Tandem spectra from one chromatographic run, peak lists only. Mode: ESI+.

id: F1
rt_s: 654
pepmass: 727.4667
mz: [191.0207,379.3287,422.9957,501.0129,513.4547,561.0344,591.4995,592.4999,600.3298,666.9365,685.4402,686.4407,688.4338,706.7052,706.8347,724.8004,725.6629,727.4680]
I: [13,14,14,11,12,11,100,62,12,12,76,64,13,13,14,21,16,20]

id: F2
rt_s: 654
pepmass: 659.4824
mz: [173.0841,288.1307,591.4987,592.5044,593.5001,601.5925,641.5035]
I: [4,4,100,35,13,4,4]

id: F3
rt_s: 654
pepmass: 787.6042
mz: [105.0745,198.9748,215.0505,267.0235,272.9767,339.2095,370.1359,415.0464,513.4185,521.0588,605.3729,621.3763,683.4244,722.2810,757.1024,784.1362,785.4150,787.6083]
I: [3,3,3,5,3,2,2,2,3,3,2,3,3,2,2,4,2,100]

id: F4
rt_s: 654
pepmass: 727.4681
mz: [168.0800,214.0421,225.0435,324.8765,412.9963,420.8106,591.4924,592.4975,593.5179,603.4859,607.9226,625.0833,646.5414,661.4129,685.4365,686.4556,687.5242,690.1411]
I: [7,10,9,7,7,8,100,38,15,8,8,12,9,8,71,26,9,8]

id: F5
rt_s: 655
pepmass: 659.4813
mz: [151.1496,315.2320,378.1799,419.0199,564.4966,591.4979,592.5052,593.5010]
I: [5,4,5,4,4,100,27,19]

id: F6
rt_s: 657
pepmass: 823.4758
mz: [125.0851,163.1195,171.0188,172.9803,221.0125,226.9652,277.1046,290.9995,387.0251,502.5829,515.0392,609.4387,639.5036,687.4503,700.4259,803.5245,808.5581,823.4824]
I: [12,14,16,16,11,12,14,16,11,14,12,12,12,11,11,22,16,100]

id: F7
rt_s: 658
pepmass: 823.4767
mz: [151.9497,246.1858,334.8093,544.9093,561.3223,615.0002,670.9615,685.4340,686.4482,714.5153,737.0179,740.5900,755.4836,757.5775,780.9487,802.5468,821.6083,823.4824]
I: [12,12,11,9,8,10,11,12,8,10,13,9,8,8,14,10,8,100]

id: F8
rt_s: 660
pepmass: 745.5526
mz: [124.9335,195.0069,217.0793,223.0581,245.1104,273.1074,503.3257,521.2961,522.2991,551.5150,583.9595,589.4760,623.9633,633.4308,635.4432,636.4462,743.5807,745.5582]
I: [5,6,8,6,5,5,5,15,6,5,7,6,6,30,8,8,58,100]

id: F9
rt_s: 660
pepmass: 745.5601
mz: [247.1337,350.9745,373.1597,433.2371,521.3040,522.3091,534.0318,578.3922,592.9781,620.9186,633.4412,634.4579,675.6354,681.2854,700.4553,742.6899,743.5807,745.5575]
I: [3,4,4,3,10,5,3,3,3,3,25,8,3,4,3,3,36,100]

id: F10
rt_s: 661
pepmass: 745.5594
mz: [164.0876,195.0117,206.9731,242.0701,351.9968,409.1845,521.3181,522.3243,579.0388,633.4365,634.4485,636.4554,661.5311,678.9691,743.4691,743.5707,743.6677,745.5566]
I: [2,3,3,3,3,6,7,3,3,21,13,6,3,3,3,31,3,100]

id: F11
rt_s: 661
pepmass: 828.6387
mz: [137.1342,189.0045,194.1321,378.2788,391.2847,392.2299,392.2811,461.3481,537.3699,550.9880,575.4469,762.4623,765.5157,824.4706,824.5208,825.0627,825.4606,828.6368]
I: [7,11,8,14,55,8,12,8,7,7,18,8,8,27,10,8,10,100]

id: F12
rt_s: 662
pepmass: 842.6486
mz: [141.1255,148.9538,193.0034,199.1510,287.1969,389.2440,439.0701,444.9695,529.9504,562.3417,616.3829,618.4044,697.4385,730.5192,731.5410,840.5512,840.6323,842.6437]
I: [4,5,4,5,6,5,5,4,4,4,4,4,4,10,7,4,15,100]

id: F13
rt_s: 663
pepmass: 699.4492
mz: [115.9712,125.0941,149.0438,164.0276,237.0012,339.1418,399.2563,407.0283,516.3422,534.2774,576.5024,578.5369,598.4761,618.0405,652.3311,666.4628,697.3265,697.4461]
I: [76,61,99,100,78,96,50,61,70,54,80,64,98,52,58,92,98,55]

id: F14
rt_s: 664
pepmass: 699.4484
mz: [197.0366,213.1095,226.9438,239.2398,294.9757,296.9077,389.2524,394.2759,411.2764,419.2156,441.2224,517.4887,557.4497,578.3953,579.4725,598.4893,632.8999,699.4471]
I: [17,15,13,14,13,11,12,17,14,12,14,20,15,16,14,18,11,100]

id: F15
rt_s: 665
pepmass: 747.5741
mz: [132.9899,161.1255,176.0714,218.9247,337.1719,475.0502,521.2992,522.3124,523.3250,633.4424,634.4254,635.4419,636.4583,744.5489,745.4158,745.5555,745.8099,747.5742]
I: [3,3,3,3,4,3,5,4,6,6,5,22,5,4,7,59,3,100]

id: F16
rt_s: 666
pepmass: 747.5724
mz: [139.1504,158.1338,298.2706,305.1757,319.1179,393.1795,503.2960,506.3276,523.3271,633.4333,634.4445,635.4513,636.4491,637.4423,667.6038,744.5955,745.5573,747.5787]
I: [2,2,1,1,2,2,2,2,6,3,2,12,9,1,1,2,12,100]

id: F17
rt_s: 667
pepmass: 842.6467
mz: [216.9795,260.9751,287.1866,294.9442,438.1996,477.0210,477.3185,543.1561,594.0322,598.4912,708.0019,730.4076,757.3715,774.4656,776.6127,785.5839,840.6262,842.6443]
I: [15,19,10,10,11,10,9,11,13,12,8,10,11,10,10,14,30,100]

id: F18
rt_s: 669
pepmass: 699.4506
mz: [117.9759,163.0344,165.0639,184.8791,203.9615,217.0747,282.2758,296.8651,316.3052,420.3312,469.0023,518.9508,576.5068,599.5883,632.6227,697.4267,697.6761,699.4514]
I: [7,16,6,10,6,7,7,8,8,9,6,6,7,6,7,9,8,100]

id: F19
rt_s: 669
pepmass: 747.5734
mz: [142.9470,217.1028,261.1360,271.1049,278.9832,284.2316,409.1942,431.3078,477.3204,505.3183,521.3110,523.3243,612.5467,633.4304,634.4229,635.4367,745.5558,747.5639]
I: [6,8,6,6,8,7,10,7,8,6,17,7,6,33,13,6,100,69]

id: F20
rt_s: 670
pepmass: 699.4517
mz: [127.1171,147.1175,221.0185,226.9350,227.0143,282.2523,306.8485,340.9862,401.2318,494.0374,529.3342,565.0011,577.5076,597.5009,638.9789,657.6610,697.4005,699.4466]
I: [11,8,11,13,9,8,8,7,7,14,12,8,7,17,8,10,8,100]

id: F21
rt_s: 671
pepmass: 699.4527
mz: [117.0748,120.9731,145.9930,158.9635,170.9673,199.1126,219.0433,226.9554,377.2288,488.1246,505.2564,514.9538,578.5398,682.9782,695.2864,697.3414,697.4325,699.4549]
I: [11,9,10,13,8,10,9,9,9,11,8,10,8,8,8,11,8,100]

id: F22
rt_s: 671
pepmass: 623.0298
mz: [179.0887,184.9775,185.0302,216.9941,289.9477,331.9524,393.9728,414.0136,415.9742,457.9919,475.9903,477.9969,478.0831,495.0293,540.0106,558.0173,619.3794,623.0302]
I: [8,9,10,9,9,8,15,10,17,10,28,26,9,8,100,24,9,88]

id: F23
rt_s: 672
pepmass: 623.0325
mz: [128.9501,228.9794,290.9460,351.9441,393.9731,413.9679,415.9771,455.9894,476.0023,477.9958,478.9118,540.0052,541.0176,558.0158,584.4661,620.3976,620.6400,623.0283]
I: [10,14,16,10,25,36,35,18,26,46,14,100,19,23,11,15,10,79]

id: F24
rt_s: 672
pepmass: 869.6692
mz: [163.0333,261.0829,270.9425,279.0891,311.9326,351.1373,425.0183,474.9896,483.0166,565.0165,583.2721,596.9648,676.4583,757.2198,865.4656,865.8669,867.5892,869.6638]
I: [10,14,11,8,10,11,10,9,8,8,10,7,10,8,7,9,10,100]

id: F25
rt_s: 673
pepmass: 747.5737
mz: [107.9662,158.9653,195.0085,350.2302,410.1887,521.2975,522.3146,523.3138,524.3184,633.4312,634.4276,635.4391,636.4456,637.4584,725.4560,726.8230,745.5568,747.5712]
I: [4,6,6,4,6,6,7,5,7,44,16,18,8,5,5,4,55,100]

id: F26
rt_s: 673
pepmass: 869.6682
mz: [174.9595,213.1409,264.1938,343.2349,366.9753,409.2157,491.0517,579.3068,592.9127,601.9785,704.4406,790.1962,822.2267,823.3490,865.7269,867.3675,867.6161,869.6586]
I: [16,10,9,8,9,12,12,15,8,11,10,13,15,13,10,8,16,100]

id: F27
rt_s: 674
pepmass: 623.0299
mz: [208.9642,246.9187,269.9364,289.9240,291.9355,331.9588,393.9747,407.3453,455.9979,457.9664,475.9770,476.0768,477.9283,477.9856,540.0071,558.0062,568.3618,623.0379]
I: [11,11,16,13,12,17,17,10,11,16,23,10,14,40,100,18,10,75]

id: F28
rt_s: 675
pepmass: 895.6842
mz: [170.9852,217.1061,296.9935,375.1848,453.2227,496.9740,622.0541,630.9365,702.3330,715.4549,725.0781,757.4997,759.0063,759.4351,825.6254,827.0023,852.3170,895.6828]
I: [4,13,6,7,5,8,5,5,5,6,5,5,5,5,5,5,5,100]

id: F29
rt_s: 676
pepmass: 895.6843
mz: [117.9560,251.9383,255.0614,272.9725,304.1039,383.0898,442.1210,468.9559,593.1534,699.4677,735.0040,802.5759,829.9853,830.4171,844.0677,881.4980,893.6719,895.6846]
I: [8,8,8,9,10,10,12,8,9,10,9,11,10,8,10,8,7,100]

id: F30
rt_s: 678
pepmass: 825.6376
mz: [189.1660,200.1130,205.1430,341.2063,344.2151,509.1009,513.3679,531.2089,555.0762,571.4879,579.9719,739.4373,780.9999,821.9471,822.2274,822.5634,823.4958,825.6417]
I: [7,6,5,6,5,5,5,5,5,7,5,6,6,6,6,7,6,100]

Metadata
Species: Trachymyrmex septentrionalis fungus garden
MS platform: maXis
Sample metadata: method: C18 UHPLC, maXis Q-TOF ESI; material: fungus garden; extract: DCM:MeOH 2:1
Dataset: 20180213 NSF FGA metadata MassIVE
Accession: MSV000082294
